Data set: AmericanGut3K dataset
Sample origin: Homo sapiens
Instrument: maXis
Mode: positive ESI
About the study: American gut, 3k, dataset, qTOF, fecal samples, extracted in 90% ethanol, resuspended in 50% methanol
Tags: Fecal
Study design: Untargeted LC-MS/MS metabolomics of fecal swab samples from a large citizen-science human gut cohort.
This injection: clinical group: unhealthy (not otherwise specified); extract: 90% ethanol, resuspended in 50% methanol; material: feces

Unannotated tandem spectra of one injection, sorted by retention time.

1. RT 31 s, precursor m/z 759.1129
| MZ | Intensity |
| --- | --- |
| 121.0649 | 350 |
| 122.0679 | 21 |
| 138.0905 | 263 |
| 139.0946 | 35 |
| 287.9452 | 26 |
| 331.9533 | 24 |
| 413.9766 | 32 |
| 455.9838 | 23 |
| 475.9924 | 31 |
| 540.0038 | 65 |
| 622.0292 | 1000 |
| 623.0300 | 170 |
| 624.0220 | 23 |

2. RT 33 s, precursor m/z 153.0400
| MZ | Intensity |
| --- | --- |
| 82.0759 | 91 |
| 124.0478 | 82 |
| 127.0346 | 54 |
| 128.0144 | 94 |
| 134.0589 | 79 |
| 135.0336 | 178 |
| 141.0316 | 115 |
| 146.0291 | 79 |
| 153.0396 | 1000 |

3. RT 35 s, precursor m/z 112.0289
| MZ | Intensity |
| --- | --- |
| 84.0112 | 178 |
| 90.9455 | 38 |
| 91.0716 | 95 |
| 93.0215 | 1000 |
| 97.0107 | 109 |
| 98.9980 | 78 |
| 102.0285 | 88 |
| 107.0109 | 76 |
| 112.0277 | 532 |

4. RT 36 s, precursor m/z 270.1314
| MZ | Intensity |
| --- | --- |
| 121.0648 | 953 |
| 131.0027 | 90 |
| 132.0677 | 223 |
| 156.0791 | 114 |
| 170.0789 | 86 |
| 177.0065 | 432 |
| 195.0147 | 252 |
| 196.0968 | 104 |
| 212.0678 | 83 |
| 226.1541 | 88 |
| 251.1276 | 100 |
| 252.1231 | 1000 |
| 253.1214 | 292 |
| 270.1339 | 717 |

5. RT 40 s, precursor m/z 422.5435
| MZ | Intensity |
| --- | --- |
| 140.0686 | 291 |
| 149.0120 | 1000 |
| 150.0825 | 359 |
| 166.0911 | 379 |
| 190.9601 | 281 |
| 207.0729 | 330 |
| 212.9190 | 320 |
| 212.9731 | 359 |
| 325.4044 | 320 |
| 329.0936 | 718 |
| 342.0381 | 398 |
| 377.0213 | 573 |
| 420.1694 | 320 |
| 420.2003 | 359 |

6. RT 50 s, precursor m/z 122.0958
| MZ | Intensity |
| --- | --- |
| 80.0521 | 104 |
| 101.0596 | 81 |
| 103.0532 | 59 |
| 120.0837 | 71 |
| 122.0957 | 1000 |

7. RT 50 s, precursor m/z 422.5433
| MZ | Intensity |
| --- | --- |
| 131.0039 | 1000 |
| 137.0990 | 437 |
| 149.0129 | 448 |
| 161.0820 | 483 |
| 167.0256 | 517 |
| 186.0956 | 345 |
| 201.9299 | 379 |
| 248.9466 | 402 |
| 292.0289 | 414 |
| 292.1509 | 368 |
| 311.9441 | 356 |
| 330.0786 | 333 |
| 354.0190 | 414 |
| 386.0135 | 460 |

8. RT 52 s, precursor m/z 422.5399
| MZ | Intensity |
| --- | --- |
| 130.9974 | 1000 |
| 145.0890 | 589 |
| 149.0145 | 893 |
| 167.0275 | 589 |
| 186.0193 | 589 |
| 196.0611 | 625 |
| 197.0820 | 571 |
| 246.9206 | 857 |
| 248.9341 | 554 |
| 272.1415 | 589 |
| 287.0887 | 589 |
| 302.0069 | 661 |
| 376.6800 | 679 |
| 377.0178 | 821 |

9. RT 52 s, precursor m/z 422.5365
| MZ | Intensity |
| --- | --- |
| 131.0022 | 841 |
| 145.0748 | 460 |
| 149.0130 | 841 |
| 191.0737 | 698 |
| 203.1241 | 444 |
| 247.9359 | 476 |
| 277.0872 | 587 |
| 302.1048 | 444 |
| 327.9249 | 619 |
| 334.9908 | 524 |
| 377.0042 | 460 |
| 377.0330 | 1000 |
| 402.1509 | 540 |
| 413.9668 | 508 |

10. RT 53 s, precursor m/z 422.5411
| MZ | Intensity |
| --- | --- |
| 117.0481 | 522 |
| 131.0021 | 739 |
| 147.0836 | 435 |
| 149.0105 | 1000 |
| 161.0658 | 391 |
| 167.0342 | 493 |
| 191.0905 | 435 |
| 247.9308 | 623 |
| 268.9416 | 638 |
| 276.9821 | 565 |
| 284.9309 | 464 |
| 315.1144 | 420 |
| 377.0185 | 667 |
| 383.0316 | 420 |

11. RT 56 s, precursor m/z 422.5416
| MZ | Intensity |
| --- | --- |
| 100.9671 | 169 |
| 131.0035 | 318 |
| 149.0078 | 162 |
| 160.0776 | 216 |
| 167.0213 | 230 |
| 180.0661 | 162 |
| 249.9290 | 189 |
| 312.0700 | 223 |
| 330.0432 | 203 |
| 331.9563 | 236 |
| 341.1222 | 243 |
| 375.6766 | 169 |
| 377.0170 | 1000 |
| 386.0298 | 216 |

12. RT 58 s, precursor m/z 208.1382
| MZ | Intensity |
| --- | --- |
| 88.0742 | 79 |
| 91.0550 | 57 |
| 105.0398 | 72 |
| 112.0272 | 72 |
| 115.0399 | 74 |
| 121.0651 | 1000 |
| 122.0691 | 57 |
| 123.0198 | 64 |
| 148.0814 | 59 |
| 152.8923 | 69 |
| 163.0947 | 72 |
| 181.0255 | 183 |
| 182.9199 | 62 |
| 194.1221 | 86 |

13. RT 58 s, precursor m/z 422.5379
| MZ | Intensity |
| --- | --- |
| 149.0127 | 1000 |
| 194.0247 | 281 |
| 213.0840 | 298 |
| 230.1053 | 342 |
| 253.0733 | 324 |
| 278.1617 | 281 |
| 297.0220 | 333 |
| 329.0332 | 342 |
| 331.9355 | 351 |
| 353.1617 | 290 |
| 377.0106 | 491 |
| 384.0634 | 316 |
| 386.0195 | 316 |
| 420.2093 | 386 |

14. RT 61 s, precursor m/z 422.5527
| MZ | Intensity |
| --- | --- |
| 80.0479 | 552 |
| 149.0096 | 535 |
| 167.0293 | 448 |
| 184.0722 | 431 |
| 206.9683 | 672 |
| 225.9279 | 517 |
| 243.9348 | 517 |
| 283.9801 | 414 |
| 289.9487 | 483 |
| 290.9462 | 483 |
| 328.9988 | 448 |
| 331.1714 | 414 |
| 375.0361 | 431 |
| 377.0113 | 1000 |

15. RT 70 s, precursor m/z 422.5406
| MZ | Intensity |
| --- | --- |
| 123.0604 | 301 |
| 131.0044 | 425 |
| 149.0120 | 372 |
| 167.0172 | 1000 |
| 173.0867 | 363 |
| 221.0220 | 301 |
| 227.9343 | 292 |
| 244.9239 | 363 |
| 248.0833 | 257 |
| 313.0608 | 336 |
| 377.0220 | 982 |
| 404.9525 | 265 |
| 415.9832 | 398 |
| 416.9533 | 274 |

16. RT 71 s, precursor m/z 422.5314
| MZ | Intensity |
| --- | --- |
| 100.9880 | 263 |
| 131.0006 | 1000 |
| 146.8621 | 272 |
| 149.0058 | 281 |
| 156.9994 | 290 |
| 167.0252 | 710 |
| 223.0529 | 254 |
| 271.0127 | 342 |
| 298.9864 | 272 |
| 309.9677 | 605 |
| 347.0699 | 246 |
| 377.0173 | 605 |
| 405.9433 | 263 |
| 413.9843 | 368 |

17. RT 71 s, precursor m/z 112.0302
| MZ | Intensity |
| --- | --- |
| 83.0507 | 70 |
| 84.0147 | 288 |
| 89.0035 | 89 |
| 93.0205 | 1000 |
| 94.0216 | 79 |
| 99.0250 | 272 |
| 106.0287 | 89 |
| 112.0289 | 851 |

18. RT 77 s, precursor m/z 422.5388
| MZ | Intensity |
| --- | --- |
| 115.0656 | 451 |
| 131.0023 | 1000 |
| 133.0899 | 415 |
| 138.9872 | 646 |
| 186.0724 | 427 |
| 187.8144 | 512 |
| 191.9584 | 378 |
| 217.0513 | 415 |
| 247.9278 | 402 |
| 257.0350 | 378 |
| 265.0465 | 634 |
| 293.0573 | 524 |
| 309.9445 | 537 |
| 361.9714 | 659 |

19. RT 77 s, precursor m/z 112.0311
| MZ | Intensity |
| --- | --- |
| 75.0095 | 51 |
| 82.9794 | 64 |
| 84.0156 | 341 |
| 90.0159 | 165 |
| 93.0205 | 1000 |
| 99.0203 | 738 |
| 112.0278 | 822 |

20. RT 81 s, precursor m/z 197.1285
| MZ | Intensity |
| --- | --- |
| 111.0422 | 52 |
| 130.9949 | 45 |
| 152.0672 | 62 |
| 178.0819 | 131 |
| 181.0999 | 50 |
| 191.0359 | 82 |
| 197.1310 | 1000 |

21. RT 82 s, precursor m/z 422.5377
| MZ | Intensity |
| --- | --- |
| 100.9916 | 186 |
| 131.0005 | 1000 |
| 144.0652 | 198 |
| 149.0153 | 281 |
| 167.0201 | 210 |
| 227.0929 | 245 |
| 239.0470 | 210 |
| 277.1003 | 204 |
| 327.9968 | 180 |
| 360.0672 | 186 |
| 377.0186 | 395 |
| 386.0233 | 174 |
| 387.0249 | 174 |
| 393.9744 | 192 |

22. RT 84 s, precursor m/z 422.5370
| MZ | Intensity |
| --- | --- |
| 119.0896 | 260 |
| 131.0018 | 1000 |
| 149.0141 | 394 |
| 167.0187 | 220 |
| 185.0265 | 252 |
| 225.0498 | 315 |
| 245.9409 | 244 |
| 312.9240 | 268 |
| 331.0794 | 394 |
| 364.9910 | 283 |
| 375.2205 | 323 |
| 377.0169 | 346 |
| 381.9605 | 307 |
| 397.0311 | 362 |

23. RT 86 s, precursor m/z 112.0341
| MZ | Intensity |
| --- | --- |
| 82.9774 | 73 |
| 84.0152 | 245 |
| 86.9760 | 73 |
| 90.0165 | 92 |
| 93.0201 | 1000 |
| 99.0209 | 402 |
| 106.0288 | 75 |
| 112.0304 | 291 |

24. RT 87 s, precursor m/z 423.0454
| MZ | Intensity |
| --- | --- |
| 126.0864 | 509 |
| 138.0856 | 673 |
| 149.0125 | 746 |
| 167.0267 | 1000 |
| 191.9697 | 636 |
| 204.9417 | 618 |
| 213.1237 | 527 |
| 247.9422 | 709 |
| 250.0027 | 545 |
| 331.0684 | 527 |
| 358.4119 | 600 |
| 383.3157 | 600 |
| 386.0354 | 945 |
| 407.1702 | 582 |

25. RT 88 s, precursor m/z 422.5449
| MZ | Intensity |
| --- | --- |
| 100.9935 | 259 |
| 131.0004 | 706 |
| 144.0080 | 303 |
| 149.0124 | 794 |
| 153.0054 | 268 |
| 167.9411 | 286 |
| 169.9962 | 312 |
| 173.9838 | 277 |
| 193.9567 | 295 |
| 211.1930 | 286 |
| 306.9970 | 322 |
| 376.8532 | 366 |
| 377.0174 | 1000 |
| 397.0347 | 348 |

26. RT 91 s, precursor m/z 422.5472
| MZ | Intensity |
| --- | --- |
| 131.0088 | 283 |
| 149.0107 | 500 |
| 164.9848 | 227 |
| 185.0340 | 196 |
| 210.1600 | 191 |
| 226.0018 | 175 |
| 274.9146 | 165 |
| 299.0665 | 273 |
| 327.9878 | 165 |
| 361.2509 | 180 |
| 377.0139 | 1000 |
| 386.0201 | 232 |
| 391.9780 | 247 |
| 420.0594 | 206 |

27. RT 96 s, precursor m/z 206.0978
| MZ | Intensity |
| --- | --- |
| 84.9601 | 36 |
| 114.0911 | 34 |
| 118.0662 | 130 |
| 132.0799 | 67 |
| 143.0703 | 88 |
| 144.0803 | 130 |
| 146.0602 | 562 |
| 149.0150 | 35 |
| 159.0897 | 95 |
| 160.0917 | 45 |
| 170.0592 | 90 |
| 182.0403 | 43 |
| 188.0709 | 1000 |
| 189.0736 | 105 |

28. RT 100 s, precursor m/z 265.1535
| MZ | Intensity |
| --- | --- |
| 84.0832 | 47 |
| 101.0614 | 54 |
| 136.0592 | 43 |
| 136.0963 | 56 |
| 149.0018 | 61 |
| 165.1051 | 45 |
| 166.1061 | 54 |
| 174.0766 | 48 |
| 195.0161 | 54 |
| 196.9869 | 45 |
| 205.0480 | 47 |
| 227.0197 | 60 |
| 230.0452 | 43 |
| 265.1545 | 1000 |

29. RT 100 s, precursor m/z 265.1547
| MZ | Intensity |
| --- | --- |
| 97.9653 | 52 |
| 123.0901 | 48 |
| 135.0277 | 67 |
| 137.0351 | 75 |
| 150.1177 | 59 |
| 154.9971 | 67 |
| 165.1050 | 442 |
| 172.0063 | 48 |
| 177.1406 | 50 |
| 205.0037 | 61 |
| 207.1167 | 57 |
| 228.0692 | 78 |
| 253.1726 | 80 |
| 265.1524 | 1000 |

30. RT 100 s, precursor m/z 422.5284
| MZ | Intensity |
| --- | --- |
| 131.0013 | 274 |
| 146.9748 | 358 |
| 149.0135 | 1000 |
| 150.0182 | 302 |
| 167.0225 | 453 |
| 185.0339 | 443 |
| 217.0676 | 349 |
| 228.9016 | 255 |
| 230.1385 | 255 |
| 245.0250 | 396 |
| 287.9464 | 274 |
| 314.0877 | 255 |
| 376.7551 | 255 |
| 404.1750 | 311 |
